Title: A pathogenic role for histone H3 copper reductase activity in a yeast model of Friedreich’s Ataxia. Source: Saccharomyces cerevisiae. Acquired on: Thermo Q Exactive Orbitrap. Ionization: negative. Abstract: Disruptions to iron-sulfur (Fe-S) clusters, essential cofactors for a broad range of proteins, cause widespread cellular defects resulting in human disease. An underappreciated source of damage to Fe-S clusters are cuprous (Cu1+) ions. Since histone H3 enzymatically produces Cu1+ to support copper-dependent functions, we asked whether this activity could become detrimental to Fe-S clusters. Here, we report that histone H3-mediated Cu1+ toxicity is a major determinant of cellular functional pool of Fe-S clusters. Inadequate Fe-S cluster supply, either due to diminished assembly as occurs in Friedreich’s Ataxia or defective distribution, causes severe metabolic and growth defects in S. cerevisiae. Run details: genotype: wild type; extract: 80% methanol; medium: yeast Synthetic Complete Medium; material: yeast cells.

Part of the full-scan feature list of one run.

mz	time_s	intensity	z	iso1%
182.954	130	5.1e4	-	-
162.055	130	4.3e4	-	-
148.999	133	1.2e6	-	-
229.118	133	9.6e5	1	11
165.054	133	5.6e5	-	-
241.072	133	2.7e5	-	-
179.010	133	1.7e5	-	-
206.021	133	1.2e5	-	-
91.021	133	1.0e5	-	-
138.018	133	9.5e4	-	-
234.040	133	9.2e4	-	-
261.070	133	8.3e4	-	-
330.141	133	7.8e4	-	-
292.114	133	6.4e4	-	-
147.070	133	5.6e4	-	-
182.971	133	4.7e4	-	-
293.077	133	4.3e4	-	-
244.118	133	3.8e4	-	-
533.271	133	3.1e4	-	-
193.053	136	1.1e6	1	6
168.049	136	2.1e5	-	-
435.190	136	1.2e5	-	-
394.110	136	1.1e5	-	-
407.105	136	1.0e5	-	-
172.039	136	9.9e4	-	-
147.011	136	7.5e4	-	-
499.287	136	6.7e4	-	-
99.044	136	6.2e4	-	-
535.297	136	5.2e4	-	-
471.201	136	4.6e4	-	-
428.214	136	4.6e4	-	-
404.160	136	3.9e4	-	-
160.049	136	3.8e4	-	-
319.169	136	3.7e4	-	-
296.081	139	1.0e6	1	12
249.022	139	8.7e5	-	-
161.080	139	8.0e5	1	8
454.316	139	7.5e4	-	-
179.055	139	5.0e4	-	-
359.077	139	4.2e4	-	-
